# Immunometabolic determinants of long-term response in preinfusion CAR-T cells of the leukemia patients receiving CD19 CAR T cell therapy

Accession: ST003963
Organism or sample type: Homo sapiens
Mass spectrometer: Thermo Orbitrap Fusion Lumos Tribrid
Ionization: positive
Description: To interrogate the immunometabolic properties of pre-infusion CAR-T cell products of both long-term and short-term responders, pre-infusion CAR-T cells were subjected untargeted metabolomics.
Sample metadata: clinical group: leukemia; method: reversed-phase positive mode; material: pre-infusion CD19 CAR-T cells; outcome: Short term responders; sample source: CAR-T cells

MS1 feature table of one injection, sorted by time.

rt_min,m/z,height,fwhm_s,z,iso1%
3.32,371.1369,2.2e5,137,-,-
3.33,132.1017,7.2e5,2,-,-
3.34,141.0658,9.3e5,28,-,-
3.34,127.0502,3.6e5,186,-,-
3.34,269.9777,2.3e5,113,-,-
3.36,114.0549,5.4e5,8,-,-
3.37,144.0656,4.2e5,55,-,-
3.38,178.2865,2.0e5,7,-,-
3.40,113.0345,8.5e5,7,-,-
3.41,130.0498,7.0e5,9,-,-
3.41,334.1025,4.0e5,8,-,-
3.41,184.9694,3.5e5,71,-,-
3.41,131.0522,2.9e5,4,-,-
3.41,123.1168,2.7e5,5,-,-
3.41,376.0959,2.0e5,5,-,-
3.41,310.1145,1.6e5,25,-,-
3.42,667.1977,2.2e5,9,-,-
3.42,148.9760,1.7e5,21,-,-
3.43,135.9453,1.1e6,19,-,-
3.44,145.1336,3.3e5,178,-,-
3.45,116.9661,8.4e5,30,-,-
3.46,160.1161,1.8e5,42,-,-
3.46,140.0705,1.6e5,5,-,-
3.47,125.0363,7.3e5,8,-,-
3.47,228.0219,1.8e5,14,-,-
3.48,118.9426,1.2e6,10,-,-
3.48,136.9531,5.0e5,129,-,-
3.48,176.0918,4.2e5,10,-,-
3.49,123.1168,2.6e5,3,-,-
3.49,125.0025,1.8e5,120,-,-
3.50,113.1072,7.7e5,4,-,-
3.50,389.1118,6.2e5,49,-,-
3.50,134.9868,3.9e5,75,-,-
3.50,176.9807,2.7e5,38,-,-
3.51,139.0501,4.8e5,44,-,-
3.51,448.1181,2.2e5,33,-,-
3.52,113.0345,8.2e5,10,-,-
3.52,131.0523,2.9e5,12,-,-
3.52,144.9612,2.4e5,76,-,-
3.53,137.1324,1.2e6,8,-,-
